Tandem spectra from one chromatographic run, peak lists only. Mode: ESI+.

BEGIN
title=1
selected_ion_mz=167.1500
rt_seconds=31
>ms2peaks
	{84.9594, 100}
	{102.9698, 27}
	{120.9803, 14}
	{143.9962, 8}
	{167.1536, 75}
END

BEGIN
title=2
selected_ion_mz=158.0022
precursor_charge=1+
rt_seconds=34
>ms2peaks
	{78.9968, 13}
	{97.0071, 45}
	{106.9914, 58}
	{125.0019, 100}
END

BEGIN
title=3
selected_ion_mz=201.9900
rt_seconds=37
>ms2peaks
	{78.9968, 11}
	{97.0072, 78}
	{112.0752, 10}
	{120.0231, 33}
	{130.0074, 68}
	{148.0178, 100}
END

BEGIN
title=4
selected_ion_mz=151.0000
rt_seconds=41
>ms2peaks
	{82.0136, 8}
	{86.9925, 11}
	{87.0037, 49}
	{89.0594, 88}
	{97.9705, 8}
	{100.0238, 62}
	{105.0029, 29}
	{106.9756, 16}
	{110.0083, 12}
	{113.9632, 29}
	{115.9812, 13}
	{118.0342, 13}
	{118.9835, 12}
	{122.0908, 9}
	{123.9639, 32}
	{128.0186, 100}
	{131.9740, 14}
	{146.0291, 14}
END

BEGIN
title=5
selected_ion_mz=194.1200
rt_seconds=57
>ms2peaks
	{107.0487, 3}
	{135.0434, 49}
	{153.0149, 3}
	{171.0257, 10}
	{194.1167, 100}
END

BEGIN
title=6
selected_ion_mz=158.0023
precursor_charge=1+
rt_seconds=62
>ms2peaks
	{78.9969, 11}
	{97.0072, 45}
	{106.9915, 53}
	{125.0020, 100}
END

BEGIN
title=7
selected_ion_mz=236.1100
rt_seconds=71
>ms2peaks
	{159.0647, 100}
END

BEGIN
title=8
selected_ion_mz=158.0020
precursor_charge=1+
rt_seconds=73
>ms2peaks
	{78.9969, 9}
	{97.0073, 43}
	{106.9915, 53}
	{125.0020, 100}
END

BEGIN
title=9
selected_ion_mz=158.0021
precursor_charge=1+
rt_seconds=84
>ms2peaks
	{78.9969, 11}
	{97.0072, 45}
	{106.9915, 54}
	{125.0020, 100}
END

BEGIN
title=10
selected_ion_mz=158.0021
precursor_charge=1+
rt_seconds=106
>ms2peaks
	{78.9969, 11}
	{97.0073, 44}
	{106.9915, 56}
	{125.0020, 100}
END

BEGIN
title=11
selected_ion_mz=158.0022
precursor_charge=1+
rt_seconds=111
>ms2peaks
	{78.9969, 10}
	{97.0073, 44}
	{106.9916, 56}
	{125.0021, 100}
END

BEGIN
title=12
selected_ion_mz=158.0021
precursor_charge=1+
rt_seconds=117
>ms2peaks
	{78.9969, 10}
	{97.0073, 44}
	{106.9915, 54}
	{125.0021, 100}
END

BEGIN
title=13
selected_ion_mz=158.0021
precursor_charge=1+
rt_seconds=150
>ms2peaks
	{78.9969, 11}
	{87.0551, 5}
	{97.0072, 44}
	{106.9915, 49}
	{125.0020, 100}
END

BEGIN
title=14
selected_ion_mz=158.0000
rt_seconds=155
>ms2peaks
	{78.9969, 9}
	{97.0072, 43}
	{106.9915, 50}
	{125.0020, 100}
END

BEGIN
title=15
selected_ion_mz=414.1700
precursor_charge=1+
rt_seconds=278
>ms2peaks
	{308.0534, 10}
	{310.0694, 8}
	{319.1169, 9}
	{333.1316, 10}
	{335.0414, 13}
	{337.0557, 10}
	{338.1004, 14}
	{339.0364, 9}
	{350.0646, 28}
	{351.1426, 7}
	{352.0802, 91}
	{361.1267, 10}
	{361.1636, 8}
	{370.0916, 7}
	{378.0591, 9}
	{379.1360, 16}
	{396.0698, 100}
	{397.1465, 7}
END

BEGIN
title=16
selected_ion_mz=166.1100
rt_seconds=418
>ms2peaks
	{134.0956, 13}
	{138.0801, 100}
END

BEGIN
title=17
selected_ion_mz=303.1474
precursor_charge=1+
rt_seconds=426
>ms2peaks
	{215.1053, 1}
	{221.0194, 12}
	{243.0635, 1}
	{243.1018, 1}
	{285.1093, 1}
	{285.1459, 1}
	{303.1474, 100}
END

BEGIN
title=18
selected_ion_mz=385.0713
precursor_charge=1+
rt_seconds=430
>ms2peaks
	{288.1242, 4}
	{289.1319, 76}
	{303.1473, 12}
	{385.0718, 100}
END

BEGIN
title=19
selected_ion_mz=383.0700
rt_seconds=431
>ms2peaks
	{288.1240, 4}
	{289.1319, 74}
	{303.1475, 12}
	{383.0737, 100}
END

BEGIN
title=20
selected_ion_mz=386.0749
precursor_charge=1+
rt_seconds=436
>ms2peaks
	{289.1294, 7}
	{290.1352, 67}
	{304.1506, 12}
	{386.0750, 100}
END

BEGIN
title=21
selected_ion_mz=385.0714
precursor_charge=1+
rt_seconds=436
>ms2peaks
	{288.1241, 4}
	{289.1318, 70}
	{303.1472, 11}
	{385.0717, 100}
END

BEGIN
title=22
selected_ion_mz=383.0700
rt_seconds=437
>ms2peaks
	{288.1240, 4}
	{289.1318, 73}
	{303.1474, 13}
	{383.0736, 100}
END

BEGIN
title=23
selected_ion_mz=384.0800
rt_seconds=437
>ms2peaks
	{271.1310, 4}
	{289.1315, 8}
	{290.1352, 66}
	{304.1503, 12}
	{321.1672, 3}
	{331.1883, 3}
	{349.1628, 5}
	{367.1716, 3}
	{384.0768, 100}
END

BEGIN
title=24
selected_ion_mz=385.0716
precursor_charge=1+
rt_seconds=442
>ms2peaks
	{288.1244, 4}
	{289.1319, 74}
	{303.1470, 12}
	{385.0720, 100}
END

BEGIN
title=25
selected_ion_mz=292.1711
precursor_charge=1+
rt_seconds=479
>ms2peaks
	{100.0753, 12}
	{156.1377, 100}
	{292.1720, 11}
END

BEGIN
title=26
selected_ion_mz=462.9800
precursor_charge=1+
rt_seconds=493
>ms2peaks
	{287.1165, 66}
	{301.1324, 11}
	{367.0443, 22}
	{369.0408, 17}
	{462.9820, 100}
END

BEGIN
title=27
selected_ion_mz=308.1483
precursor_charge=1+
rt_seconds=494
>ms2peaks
	{116.0524, 46}
	{172.1147, 33}
	{204.0870, 2}
	{217.0852, 3}
	{224.1172, 4}
	{259.0960, 3}
	{308.1484, 100}
END

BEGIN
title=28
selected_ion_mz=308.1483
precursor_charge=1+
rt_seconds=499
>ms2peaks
	{116.0524, 41}
	{172.1148, 32}
	{204.0869, 2}
	{308.1485, 100}
END

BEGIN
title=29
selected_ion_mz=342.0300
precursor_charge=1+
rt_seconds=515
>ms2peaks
	{97.0281, 8}
	{115.0386, 4}
	{202.0860, 8}
	{204.0646, 12}
	{216.0648, 57}
	{217.0726, 11}
	{218.0809, 4}
	{222.0752, 11}
	{230.0800, 23}
	{231.0882, 89}
	{232.0599, 4}
	{232.0958, 47}
	{247.0833, 26}
	{248.0907, 8}
	{262.1063, 53}
	{263.1140, 9}
	{310.0058, 35}
	{342.0325, 100}
END

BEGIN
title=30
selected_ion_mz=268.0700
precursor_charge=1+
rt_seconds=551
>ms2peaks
	{232.0957, 8}
	{238.0255, 15}
	{253.0489, 100}
	{268.0723, 59}
END

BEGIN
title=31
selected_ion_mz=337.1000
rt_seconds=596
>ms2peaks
	{85.0641, 3}
	{95.0850, 6}
	{119.0851, 3}
	{125.8939, 3}
	{133.0638, 5}
	{133.1005, 3}
	{210.9741, 4}
	{254.0347, 4}
	{277.1409, 4}
	{305.2068, 3}
	{305.9772, 3}
	{337.1030, 100}
END

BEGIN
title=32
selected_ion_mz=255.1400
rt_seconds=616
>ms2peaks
	{130.1584, 100}
	{156.1376, 11}
END

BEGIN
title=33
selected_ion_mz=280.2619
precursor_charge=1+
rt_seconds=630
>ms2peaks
	{81.0697, 98}
	{83.0853, 54}
	{95.0851, 100}
	{97.1006, 25}
	{107.0851, 25}
	{109.1006, 54}
	{119.0851, 32}
	{121.1006, 26}
	{123.1161, 29}
	{133.1007, 36}
	{135.1161, 24}
	{147.1163, 25}
	{149.1317, 19}
	{161.1318, 20}
	{179.1788, 18}
	{245.2246, 69}
	{263.2352, 75}
	{280.2598, 80}
END

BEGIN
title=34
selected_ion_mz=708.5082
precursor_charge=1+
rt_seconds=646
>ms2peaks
	{327.0747, 12}
	{383.1381, 32}
	{439.2011, 52}
	{495.2639, 100}
	{551.3262, 45}
	{607.3879, 51}
	{663.4504, 35}
END

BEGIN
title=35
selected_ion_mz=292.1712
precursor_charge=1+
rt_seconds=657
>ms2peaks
	{100.0753, 16}
	{156.1376, 100}
	{251.0457, 17}
	{292.1695, 10}
END

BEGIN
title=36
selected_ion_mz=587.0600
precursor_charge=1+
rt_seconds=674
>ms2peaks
	{78.9729, 5}
	{149.0955, 22}
	{168.9644, 6}
	{177.8506, 5}
	{208.9591, 9}
	{211.9802, 5}
	{288.9218, 7}
	{314.6962, 5}
	{344.4059, 5}
	{376.0431, 12}
	{378.0419, 22}
	{440.7075, 5}
	{456.9626, 39}
	{513.0211, 100}
	{531.2106, 6}
	{555.0347, 7}
END

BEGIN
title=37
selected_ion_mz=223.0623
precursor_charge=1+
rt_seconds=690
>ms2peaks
	{80.8735, 8}
	{158.9714, 17}
	{191.0629, 11}
	{223.0631, 100}
END

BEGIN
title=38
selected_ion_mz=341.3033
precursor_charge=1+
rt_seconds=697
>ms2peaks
	{81.0695, 7}
	{83.0853, 23}
	{85.1010, 33}
	{89.0413, 6}
	{90.8986, 4}
	{95.0849, 31}
	{109.1007, 11}
	{115.0181, 5}
	{341.3060, 100}
END

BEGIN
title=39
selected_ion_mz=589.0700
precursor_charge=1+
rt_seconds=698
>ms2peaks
	{103.0537, 18}
	{131.0486, 100}
	{150.1033, 5}
	{276.9028, 10}
	{427.0066, 12}
	{557.0493, 8}
END

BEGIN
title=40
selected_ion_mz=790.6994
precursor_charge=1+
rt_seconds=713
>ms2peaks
	{210.1843, 100}
	{227.2109, 26}
	{453.3672, 10}
	{530.4907, 4}
	{547.5168, 10}
END

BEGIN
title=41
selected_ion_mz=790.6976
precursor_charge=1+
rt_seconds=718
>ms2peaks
	{209.1996, 5}
	{210.1843, 100}
	{227.2108, 28}
	{453.3678, 10}
	{547.5183, 10}
END

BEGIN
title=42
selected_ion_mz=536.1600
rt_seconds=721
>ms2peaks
	{91.0569, 15}
	{149.0442, 12}
	{167.0548, 28}
	{223.0623, 4}
	{239.0928, 7}
	{281.0487, 10}
	{283.0287, 8}
	{299.0600, 100}
	{344.9745, 16}
	{359.0262, 9}
	{415.0337, 9}
END

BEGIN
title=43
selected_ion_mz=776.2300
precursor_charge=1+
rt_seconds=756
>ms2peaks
	{91.0569, 70}
	{149.0442, 14}
	{167.0546, 29}
	{223.0627, 31}
	{225.0419, 26}
	{239.0939, 6}
	{268.9768, 15}
	{281.0493, 10}
	{283.0289, 6}
	{285.0079, 63}
	{297.0806, 8}
	{299.0598, 93}
	{303.0182, 8}
	{355.0683, 100}
	{359.0267, 61}
	{371.0994, 29}
	{373.0789, 10}
	{429.0865, 24}
END

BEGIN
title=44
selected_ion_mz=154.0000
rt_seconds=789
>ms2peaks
	{89.0016, 31}
	{89.9620, 6}
	{90.0004, 59}
	{98.0070, 19}
	{99.0054, 35}
	{101.0108, 100}
	{110.0159, 16}
	{112.0174, 11}
	{112.9659, 22}
	{112.9778, 10}
	{113.0162, 36}
	{117.9588, 21}
	{119.9565, 24}
	{130.9768, 13}
	{130.9884, 15}
	{135.9694, 11}
	{137.9667, 17}
	{148.9767, 11}
END

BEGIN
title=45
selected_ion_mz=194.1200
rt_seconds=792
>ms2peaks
	{107.0485, 4}
	{111.9678, 11}
	{129.9783, 5}
	{130.0164, 4}
	{135.0434, 47}
	{141.9698, 4}
	{170.9723, 4}
	{194.1167, 100}
END

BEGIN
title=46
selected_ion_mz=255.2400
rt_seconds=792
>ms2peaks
	{130.1584, 100}
	{156.1375, 12}
	{255.2419, 51}
END

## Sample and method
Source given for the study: environmental samples
MS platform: Q Exactive
Study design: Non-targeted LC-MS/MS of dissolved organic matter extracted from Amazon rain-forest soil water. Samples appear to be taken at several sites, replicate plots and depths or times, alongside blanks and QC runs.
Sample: method: C18 reverse phase, positive mode, Q Exactive; extract: solid phase extraction (PPL), methanol; setting: Amazon rain-forest soil; material: soil dissolved organic matter
Data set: Soil DOM
Keywords: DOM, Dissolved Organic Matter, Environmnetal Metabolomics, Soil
